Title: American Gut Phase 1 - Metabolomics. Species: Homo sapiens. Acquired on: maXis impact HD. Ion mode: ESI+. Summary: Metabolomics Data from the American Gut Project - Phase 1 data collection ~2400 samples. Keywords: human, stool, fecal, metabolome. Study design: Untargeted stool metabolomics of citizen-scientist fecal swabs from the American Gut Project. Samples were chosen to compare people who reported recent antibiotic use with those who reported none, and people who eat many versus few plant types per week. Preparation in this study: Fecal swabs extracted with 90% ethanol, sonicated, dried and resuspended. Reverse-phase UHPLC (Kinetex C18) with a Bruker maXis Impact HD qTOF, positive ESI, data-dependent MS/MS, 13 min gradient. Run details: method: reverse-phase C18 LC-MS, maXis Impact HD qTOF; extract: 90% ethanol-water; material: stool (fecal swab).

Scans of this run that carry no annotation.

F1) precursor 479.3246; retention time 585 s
peak|ProductMz|norm. int. (%)
1|479.3289|100
2|477.3214|7
3|476.3227|8
4|465.3687|7
5|463.0061|7
6|460.2999|11
7|445.3524|8
8|435.3530|13
9|384.1261|7
10|343.1241|7
11|311.3068|10
12|311.1335|7
13|208.9110|6
14|183.2070|6
15|178.0690|14
16|169.1920|7
17|98.9835|28
18|95.0842|6

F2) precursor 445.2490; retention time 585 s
peak|ProductMz|norm. int. (%)
1|443.4063|16
2|443.3364|68
3|443.3011|100
4|443.2631|22
5|442.3696|9
6|427.0943|12
7|400.1367|11
8|399.2378|22
9|361.0552|22
10|355.7344|18
11|311.2958|13
12|242.8414|15
13|165.0911|18
14|107.9647|26
15|90.9750|11

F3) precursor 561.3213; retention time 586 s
peak|ProductMz|norm. int. (%)
1|561.3262|96
2|559.5277|21
3|559.3847|100
4|558.3761|5
5|532.5245|5
6|515.3211|9
7|496.9333|4
8|473.2664|5
9|411.2573|4
10|310.3098|13
11|283.0109|5
12|282.2821|5
13|224.8546|4
14|183.0564|4
15|177.1230|6
16|132.9909|5
17|124.0932|6
18|104.9926|5

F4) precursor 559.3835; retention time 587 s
peak|ProductMz|norm. int. (%)
1|559.3800|100
2|557.3552|6
3|556.2944|6
4|553.5820|4
5|515.3140|10
6|457.2953|5
7|399.2396|7
8|388.1037|5
9|372.6583|5
10|342.7639|5
11|255.1615|9
12|238.1424|5
13|235.1582|5
14|203.1275|9
15|189.1349|6
16|174.9546|4
17|124.0881|7
18|87.0447|8

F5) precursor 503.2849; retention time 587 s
peak|ProductMz|norm. int. (%)
1|503.2837|100
2|501.3634|9
3|480.9577|5
4|458.2877|12
5|457.2814|18
6|437.1901|6
7|428.3851|5
8|399.2389|4
9|399.2075|4
10|373.1371|5
11|342.2028|8
12|341.1942|7
13|328.9884|6
14|289.0904|6
15|286.1951|5
16|239.1259|5
17|195.1473|9
18|158.9637|6

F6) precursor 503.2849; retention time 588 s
peak|ProductMz|norm. int. (%)
1|503.2840|100
2|501.3778|7
3|501.3341|9
4|501.2074|6
5|500.3437|3
6|459.2107|3
7|458.2822|7
8|457.2906|7
9|455.1655|3
10|422.8809|3
11|400.2415|3
12|385.2580|3
13|342.2031|3
14|333.0825|3
15|283.1508|3
16|181.9565|3
17|166.0832|3
18|145.0872|5

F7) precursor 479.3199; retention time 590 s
peak|ProductMz|norm. int. (%)
1|479.3242|100
2|477.2695|15
3|477.0571|11
4|477.0030|10
5|465.4215|8
6|436.3769|9
7|419.2440|9
8|338.9790|8
9|336.9883|7
10|311.1429|14
11|306.2253|9
12|273.1927|9
13|243.1165|7
14|167.0636|9
15|156.0231|8
16|98.9836|66
17|82.9473|12
18|82.0302|13

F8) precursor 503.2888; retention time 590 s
peak|ProductMz|norm. int. (%)
1|503.2845|100
2|501.3494|9
3|500.3641|4
4|469.2935|3
5|463.0037|7
6|459.2780|3
7|458.3448|4
8|458.2820|9
9|457.2776|6
10|399.2302|4
11|368.9926|3
12|360.2079|4
13|309.1361|4
14|299.1800|5
15|204.1088|5
16|168.0755|5
17|119.0065|6
18|80.9493|3

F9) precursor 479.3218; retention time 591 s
peak|ProductMz|norm. int. (%)
1|479.3251|100
2|477.3271|13
3|476.4942|6
4|436.3656|6
5|435.3491|5
6|421.3375|9
7|412.9367|6
8|374.2346|8
9|311.1384|13
10|311.1089|6
11|292.8149|7
12|271.3179|6
13|199.1676|4
14|191.0737|7
15|155.1418|6
16|139.0370|7
17|124.9377|14
18|98.9850|27

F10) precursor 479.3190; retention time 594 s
peak|ProductMz|norm. int. (%)
1|479.3232|100
2|477.3519|6
3|477.2608|7
4|476.2753|6
5|421.2110|6
6|387.0879|7
7|372.3686|5
8|353.2801|9
9|345.2273|6
10|327.2076|7
11|317.3113|6
12|312.1377|13
13|311.1366|19
14|296.1497|9
15|283.1443|6
16|158.9666|5
17|133.0869|6
18|98.9850|10

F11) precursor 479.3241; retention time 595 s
peak|ProductMz|norm. int. (%)
1|479.3234|100
2|477.4208|5
3|477.1986|4
4|459.2775|4
5|436.3661|4
6|435.3600|13
7|347.1740|5
8|329.1529|4
9|271.1463|4
10|268.1779|5
11|226.9471|6
12|180.9141|4
13|158.9173|5
14|98.9856|10
15|90.9781|5
16|87.0444|4
17|82.9432|10
18|80.9493|4

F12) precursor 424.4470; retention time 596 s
peak|ProductMz|norm. int. (%)
1|424.4508|100
2|422.2652|7
3|410.7941|7
4|410.3143|7
5|402.2444|7
6|384.0159|6
7|383.0132|6
8|379.3040|10
9|349.1860|7
10|256.2538|7
11|195.1207|9
12|190.8998|14
13|184.2175|6
14|171.0674|6
15|111.1145|7
16|107.9670|11
17|98.9883|8
18|90.9766|20

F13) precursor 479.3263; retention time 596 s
peak|ProductMz|norm. int. (%)
1|479.3226|100
2|463.2502|3
3|421.2540|4
4|408.9506|4
5|406.0163|4
6|267.0023|3
7|250.0276|4
8|206.9839|4
9|203.0608|4
10|191.0206|4
11|189.0722|4
12|170.0305|5
13|133.0863|3
14|130.0297|3
15|125.1296|5
16|124.9356|10
17|98.9856|8
18|80.9489|9

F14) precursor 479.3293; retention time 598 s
peak|ProductMz|norm. int. (%)
1|477.7857|52
2|477.2239|30
3|476.5085|38
4|476.2794|33
5|442.2523|35
6|437.0047|52
7|435.3785|32
8|311.1346|100
9|293.8653|33
10|277.6919|45
11|271.1922|39
12|243.0558|59
13|240.9689|47
14|227.1924|47
15|226.0611|50
16|204.0570|30
17|190.9007|30
18|133.0810|42

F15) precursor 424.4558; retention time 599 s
peak|ProductMz|norm. int. (%)
1|424.4511|100
2|422.3416|7
3|421.2466|7
4|391.1978|5
5|379.3066|9
6|378.9817|5
7|377.3208|6
8|377.1772|7
9|365.2044|5
10|354.9874|5
11|343.1256|4
12|310.9731|4
13|295.1528|7
14|271.9442|6
15|239.1423|8
16|189.0032|7
17|172.1678|8
18|90.9786|5

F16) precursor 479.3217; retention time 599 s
peak|ProductMz|norm. int. (%)
1|479.3240|100
2|477.2517|6
3|476.9720|4
4|476.3124|4
5|442.7449|6
6|395.0527|5
7|311.1243|7
8|264.9004|7
9|255.2326|5
10|231.2127|4
11|199.0169|5
12|183.0592|5
13|174.1359|6
14|158.9158|5
15|151.9361|5
16|140.9077|5
17|117.0822|7
18|90.9772|4

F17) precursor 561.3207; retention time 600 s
peak|ProductMz|norm. int. (%)
1|561.3284|100
2|559.5243|35
3|559.3857|83
4|559.2152|5
5|536.9871|4
6|524.0004|4
7|515.3182|17
8|488.8407|4
9|457.2749|4
10|431.3583|4
11|310.2958|3
12|292.9660|4
13|282.2775|7
14|224.0282|5
15|222.9772|3
16|175.1373|4
17|124.0850|8
18|87.0459|4

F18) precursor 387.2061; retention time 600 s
peak|ProductMz|norm. int. (%)
1|385.2975|74
2|385.2558|100
3|384.1888|10
4|342.7677|17
5|342.1995|24
6|342.0402|11
7|341.1928|42
8|329.1856|12
9|299.1052|10
10|255.2430|13
11|206.1455|10
12|141.1244|18
13|119.0815|13

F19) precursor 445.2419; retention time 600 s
peak|ProductMz|norm. int. (%)
1|445.2394|100
2|443.3432|11
3|443.2976|23
4|443.2621|11
5|400.2375|4
6|400.1617|4
7|399.2364|11
8|379.1681|4
9|378.9987|4
10|353.3584|5
11|347.1750|5
12|341.1962|6
13|327.1760|5
14|203.8737|3
15|187.0375|4
16|180.9190|4
17|125.9749|4
18|107.9676|7

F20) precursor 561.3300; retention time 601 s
peak|ProductMz|norm. int. (%)
1|561.3234|66
2|559.5180|38
3|559.4631|7
4|559.3804|100
5|558.3790|5
6|553.9156|5
7|545.3315|5
8|521.2684|7
9|518.9734|4
10|513.3527|4
11|457.2853|5
12|393.2164|5
13|336.9948|4
14|298.6851|4
15|282.2752|4
16|226.9554|6
17|183.0661|4
18|82.9414|4

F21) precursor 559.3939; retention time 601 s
peak|ProductMz|norm. int. (%)
1|559.3860|100
2|557.4095|9
3|556.3692|10
4|518.8506|5
5|516.3177|7
6|515.3161|11
7|393.2107|6
8|392.1620|5
9|297.1310|7
10|268.8573|6
11|243.1371|5
12|225.0428|5
13|204.1330|6
14|123.0506|5
15|98.9848|8
16|88.0486|5
17|87.0422|13
18|82.9415|5

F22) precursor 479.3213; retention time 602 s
peak|ProductMz|norm. int. (%)
1|479.3238|100
2|477.3509|4
3|477.0031|4
4|476.2915|6
5|438.9863|4
6|353.2587|4
7|344.8146|5
8|341.0099|5
9|334.8692|6
10|320.0195|6
11|297.0931|5
12|267.1727|4
13|246.9789|4
14|183.0679|4
15|172.9785|5
16|166.9684|6
17|124.9342|6
18|98.9851|27

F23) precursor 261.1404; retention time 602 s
peak|ProductMz|norm. int. (%)
1|233.0621|65
2|206.1201|97
3|90.9752|100

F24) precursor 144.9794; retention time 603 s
peak|ProductMz|norm. int. (%)
1|144.9816|21
2|131.9624|26
3|121.9646|100
4|117.9782|4

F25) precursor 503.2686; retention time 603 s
peak|ProductMz|norm. int. (%)
1|501.3741|72
2|501.3323|100
3|501.0779|39
4|500.9949|34
5|500.3765|35
6|494.1161|38
7|465.0089|32
8|458.2888|45
9|458.1981|36
10|457.2898|49
11|457.2688|43
12|411.2543|65
13|324.9095|43
14|318.9863|30
15|312.2698|62
16|235.2408|30
17|198.0836|34
18|163.0424|35

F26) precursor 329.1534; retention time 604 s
peak|ProductMz|norm. int. (%)
1|329.1530|100
2|327.3795|13
3|327.2827|7
4|327.2165|21
5|327.1400|9
6|326.2330|6
7|300.0909|6
8|284.1772|7
9|283.1461|12
10|250.2650|6
11|190.9760|8
12|190.9053|17
13|181.0428|9
14|90.9789|14

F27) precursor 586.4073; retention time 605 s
peak|ProductMz|norm. int. (%)
1|586.4097|100
2|584.4308|17
3|583.8873|15
4|582.8610|44
5|567.5676|14
6|564.3832|13
7|552.8230|13
8|421.9660|12
9|293.2014|13
10|284.2935|24
11|283.2736|15
12|282.2740|14
13|212.9982|12
14|207.2112|12
15|177.1190|17
16|119.0905|16
17|109.0998|12
18|80.9475|17

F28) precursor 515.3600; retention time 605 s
peak|ProductMz|norm. int. (%)
1|515.3584|100
2|513.3672|9
3|513.3384|6
4|512.5039|21
5|457.3411|7
6|448.8855|6
7|408.1969|7
8|344.2201|8
9|320.7967|7
10|283.1740|6
11|242.2939|6
12|234.9112|7
13|231.9823|6
14|222.9733|5
15|217.1092|8
16|198.0228|8
17|147.9957|7
18|131.0702|6

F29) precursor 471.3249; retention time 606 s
peak|ProductMz|norm. int. (%)
1|471.3292|100
2|468.4809|8
3|453.4084|4
4|450.9128|3
5|423.3068|6
6|386.9695|7
7|351.1816|4
8|348.2239|5
9|346.9770|3
10|303.1121|5
11|298.7216|5
12|272.9752|4
13|215.1412|4
14|214.2571|4
15|199.1722|3
16|188.0283|4
17|147.1184|4
18|132.9370|4

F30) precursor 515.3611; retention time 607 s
peak|ProductMz|norm. int. (%)
1|515.3558|100
2|513.3780|6
3|512.9917|4
4|512.5112|8
5|512.3983|8
6|493.0054|4
7|489.9294|4
8|475.0099|4
9|472.9858|4
10|457.3344|4
11|432.2188|4
12|291.1933|5
13|283.2634|6
14|256.2737|4
15|221.1473|5
16|220.9660|6
17|218.9177|4
18|196.9805|4

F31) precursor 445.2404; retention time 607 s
peak|ProductMz|norm. int. (%)
1|445.2419|100
2|443.3053|21
3|443.2579|9
4|443.0525|5
5|443.0058|4
6|402.0544|3
7|400.2573|5
8|399.2287|6
9|284.1534|4
10|278.9985|5
11|222.8820|3
12|217.1922|4
13|215.0263|5
14|151.1139|3
15|140.0679|4
16|107.9638|7
17|88.0474|5
18|82.9453|5

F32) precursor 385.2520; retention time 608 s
peak|ProductMz|norm. int. (%)
1|385.2516|75
2|383.4478|8
3|383.2768|100
4|383.1590|11
5|366.3717|11
6|364.9974|10
7|342.1992|12
8|341.1903|42
9|340.3440|9
10|299.1524|10
11|264.7986|12
12|259.1186|13
13|255.1174|9
14|242.1524|16
15|229.2449|21
16|157.0816|10
17|138.8870|15
18|79.0575|17

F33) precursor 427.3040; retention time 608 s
peak|ProductMz|norm. int. (%)
1|427.3059|100
2|425.1948|2
3|425.1385|3
4|380.3425|2
5|365.9383|4
6|357.1904|4
7|331.2724|7
8|293.2159|5
9|233.1233|4
10|216.0338|3
11|206.2101|5
12|182.1183|5
13|144.1103|4
14|141.1060|4
15|90.9772|12

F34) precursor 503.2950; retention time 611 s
peak|ProductMz|norm. int. (%)
1|501.3428|100
2|500.3896|14
3|500.3315|22
4|487.2614|19
5|485.3447|14
6|481.0304|22
7|463.9955|25
8|460.9816|19
9|457.2803|16
10|445.2527|19
11|412.9463|22
12|411.2724|13
13|400.2345|15
14|284.1521|16
15|277.0031|19
16|206.8958|22
17|162.9941|22
18|117.0906|24

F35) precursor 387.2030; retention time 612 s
peak|ProductMz|norm. int. (%)
1|387.1999|100
2|385.2579|38
3|385.1855|12
4|384.9939|6
5|342.1989|5
6|341.1971|10
7|283.1280|4
8|266.8906|4
9|216.9182|7
10|93.0405|5
11|90.9773|5
12|80.9478|4

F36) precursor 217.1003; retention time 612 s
peak|ProductMz|norm. int. (%)
1|217.1043|100
2|215.0840|8
3|198.1880|5
4|192.9705|7
5|159.0778|12
6|153.0944|5
7|80.9492|12

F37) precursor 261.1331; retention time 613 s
peak|ProductMz|norm. int. (%)
1|251.9120|67
2|234.0799|69
3|201.1048|82
4|190.9716|100
5|138.1018|41
6|125.0557|56
7|90.9802|51

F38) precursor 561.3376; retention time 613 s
peak|ProductMz|norm. int. (%)
1|559.5154|32
2|559.3851|100
3|544.4187|4
4|493.2448|3
5|399.2143|3
6|393.2186|3
7|392.9372|4
8|331.1754|3
9|303.2251|3
10|254.2348|3
11|226.1254|4
12|191.9964|3
13|158.9648|3
14|90.9754|4
15|85.0995|4

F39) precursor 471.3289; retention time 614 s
peak|ProductMz|norm. int. (%)
1|471.3301|100
2|469.3238|9
3|468.5515|4
4|448.0104|5
5|425.2812|3
6|423.3133|5
7|409.2010|4
8|406.3294|3
9|353.2607|4
10|342.1634|3
11|336.9774|4
12|322.9971|4
13|303.9006|3
14|176.0303|3
15|171.1422|4
16|130.1186|3
17|118.9573|4
18|99.0801|3

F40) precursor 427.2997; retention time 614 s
peak|ProductMz|norm. int. (%)
1|425.3587|71
2|425.2156|71
3|424.3281|58
4|379.1378|58
5|367.2142|66
6|344.2230|66
7|340.9536|61
8|298.9604|47
9|294.9369|53
10|290.0116|68
11|260.0739|53
12|259.1224|63
13|225.9230|53
14|222.9827|66
15|199.1313|53
16|178.1253|58
17|119.0444|100
18|81.0642|58

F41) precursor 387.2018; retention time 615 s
peak|ProductMz|norm. int. (%)
1|387.1974|100
2|385.2907|8
3|385.2540|29
4|385.2167|6
5|385.0447|5
6|384.9676|4
7|383.1488|4
8|381.0888|5
9|344.9868|4
10|342.1870|7
11|341.1907|9
12|321.1459|6
13|320.1448|5
14|284.1552|7
15|223.0816|7
16|218.9168|4
17|89.0623|4
18|82.9469|4

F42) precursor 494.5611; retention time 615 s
peak|ProductMz|norm. int. (%)
1|471.8011|37
2|453.3357|37
3|438.3037|40
4|437.1538|35
5|424.8133|37
6|421.2426|37
7|371.1078|34
8|338.8019|38
9|329.8127|49
10|324.9822|32
11|317.2712|37
12|278.7694|38
13|270.3211|69
14|239.1456|40
15|233.7992|32
16|203.1247|43
17|98.9856|100
18|90.9766|74

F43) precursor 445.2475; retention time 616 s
peak|ProductMz|norm. int. (%)
1|443.3063|100
2|426.3032|10
3|419.9694|8
4|405.0609|10
5|403.0841|11
6|400.2389|24
7|399.2392|37
8|398.0725|14
9|383.1961|16
10|375.1989|15
11|277.9511|13
12|239.9573|13
13|209.0126|17
14|187.0347|7
15|172.9768|10
16|167.1805|11
17|140.0679|11
18|107.9705|16

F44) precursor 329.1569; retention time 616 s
peak|ProductMz|norm. int. (%)
1|329.1561|100
2|327.2561|8
3|283.1546|10
4|273.1447|7
5|265.2593|8
6|253.0935|6
7|212.8802|10
8|197.9778|10
9|160.0840|8
10|90.9752|30

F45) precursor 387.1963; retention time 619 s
peak|ProductMz|norm. int. (%)
1|387.1975|100
2|385.2891|12
3|385.2594|27
4|372.8943|6
5|341.1985|15
6|332.2335|5
7|319.0044|3
8|304.9640|4
9|298.1874|4
10|283.1522|4
11|216.9097|4
12|97.1007|5
13|83.0015|5
14|82.9452|7

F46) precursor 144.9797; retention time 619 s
peak|ProductMz|norm. int. (%)
1|144.9833|30
2|131.9624|13
3|123.9631|4
4|121.9657|100

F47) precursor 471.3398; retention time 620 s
peak|ProductMz|norm. int. (%)
1|469.3824|60
2|469.3101|96
3|469.1960|46
4|469.1352|38
5|468.3620|50
6|353.1586|38
7|353.1071|48
8|344.9958|46
9|332.9621|46
10|330.1010|62
11|298.1656|63
12|262.9012|100
13|216.9261|33
14|203.1300|40
15|156.0002|52
16|145.0606|56
17|141.1640|54
18|98.9805|65

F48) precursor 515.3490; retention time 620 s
peak|ProductMz|norm. int. (%)
1|515.3555|100
2|513.5162|8
3|513.4120|5
4|513.3355|12
5|512.4948|14
6|485.7866|8
7|480.2914|5
8|468.3658|5
9|450.9539|6
10|342.8921|5
11|310.8404|7
12|277.2699|5
13|253.1008|5
14|243.9401|7
15|176.0731|5
16|141.1661|9
17|101.0739|5
18|89.0585|6

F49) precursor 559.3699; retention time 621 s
peak|ProductMz|norm. int. (%)
1|559.3773|100
2|557.5417|4
3|557.4774|4
4|557.4183|9
5|557.3371|6
6|520.2932|4
7|515.3059|12
8|411.1818|7
9|377.2533|6
10|334.9889|4
11|326.9539|7
12|323.6944|6
13|318.9925|6
14|270.1172|5
15|203.1263|10
16|190.9637|7
17|134.0889|7
18|87.0435|30

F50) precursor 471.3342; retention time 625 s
peak|ProductMz|norm. int. (%)
1|469.3683|53
2|469.2220|100
3|469.1659|42
4|468.9912|44
5|468.2768|44
6|432.9673|42
7|427.2720|51
8|423.4294|44
9|408.2581|69
10|408.2164|64
11|404.9954|58
12|402.9750|56
13|353.1454|51
14|336.9834|40
15|328.9673|36
16|306.9343|44
17|232.0941|60
18|113.0609|78

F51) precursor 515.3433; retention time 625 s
peak|ProductMz|norm. int. (%)
1|513.3429|29
2|512.4751|20
3|495.3607|28
4|489.7968|19
5|474.2663|20
6|473.0270|26
7|469.3232|100
8|469.2740|19
9|466.9429|20
10|450.9541|33
11|418.3475|18
12|411.2659|30
13|377.0184|26
14|311.1235|19
15|283.2635|26
16|256.2705|42
17|107.9643|62
18|87.0380|32

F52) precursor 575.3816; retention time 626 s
peak|ProductMz|norm. int. (%)
1|573.3603|100
2|572.4194|11
3|571.8284|8
4|527.3550|14
5|502.9830|6
6|439.2800|7
7|427.2711|13
8|407.0515|8
9|403.9453|7
10|347.0512|7
11|329.1282|7
12|297.0411|7
13|283.1468|7
14|280.8195|7
15|269.2435|9
16|202.2581|7
17|189.1488|11
18|80.9487|6

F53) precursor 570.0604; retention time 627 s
peak|ProductMz|norm. int. (%)
1|570.0631|100
2|567.3879|8
3|531.2699|11
4|527.3553|18
5|503.0140|8
6|470.3168|9
7|442.9950|9
8|369.2281|8
9|310.3259|8
10|263.0363|9
11|227.2051|9
12|215.1576|10
13|215.1307|10
14|125.1350|9
15|99.0761|10
16|90.9777|15
17|83.0892|9
18|80.9498|16

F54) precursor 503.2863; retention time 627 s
peak|ProductMz|norm. int. (%)
1|503.2805|100
2|501.3766|15
3|501.3318|9
4|500.2312|6
5|458.2907|6
6|457.2802|6
7|455.2300|5
8|420.0700|5
9|415.2299|5
10|399.2405|10
11|295.2150|7
12|264.2702|6
13|211.0969|6
14|191.8801|5
15|170.1507|9
16|158.9619|6
17|87.0584|8
18|82.9419|4

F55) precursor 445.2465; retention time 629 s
peak|ProductMz|norm. int. (%)
1|445.2417|100
2|443.3578|8
3|443.3023|41
4|443.2102|4
5|442.9902|4
6|424.9770|4
7|400.2486|4
8|399.2459|5
9|367.1383|5
10|353.2212|3
11|345.1363|4
12|343.1884|4
13|341.1905|8
14|251.1679|4
15|191.1045|4
16|170.0473|3
17|128.0368|4
18|103.0693|6

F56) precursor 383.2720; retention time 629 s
peak|ProductMz|norm. int. (%)
1|383.2744|100
2|381.2528|6
3|381.1872|13
4|378.0050|9
5|375.7731|8
6|365.2126|9
7|364.9747|6
8|339.3321|6
9|338.3450|7
10|321.1676|9
11|313.0283|7
12|300.8991|6
13|298.9480|7
14|267.2283|6
15|250.9304|6
16|216.9197|13
17|107.9684|9
18|83.0857|10

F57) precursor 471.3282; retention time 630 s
peak|ProductMz|norm. int. (%)
1|471.3289|100
2|469.5356|4
3|469.3501|6
4|469.2462|5
5|468.2407|4
6|405.2081|6
7|405.0502|4
8|320.2263|5
9|304.9834|9
10|272.9657|4
11|259.0406|4
12|255.2330|4
13|226.9453|5
14|223.0955|4
15|190.0458|6
16|179.9971|4
17|120.9573|4
18|90.9773|8

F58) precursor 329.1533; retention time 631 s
peak|ProductMz|norm. int. (%)
1|329.1579|100
2|327.1692|6
3|310.3178|7
4|286.3110|8
5|271.1180|9
6|259.1378|8
7|252.9935|7
8|208.9570|7
9|190.8970|9
10|173.0920|10
11|163.0320|8
12|132.9881|8
13|118.9695|7
14|107.0868|11
15|90.9785|27
16|80.9485|8
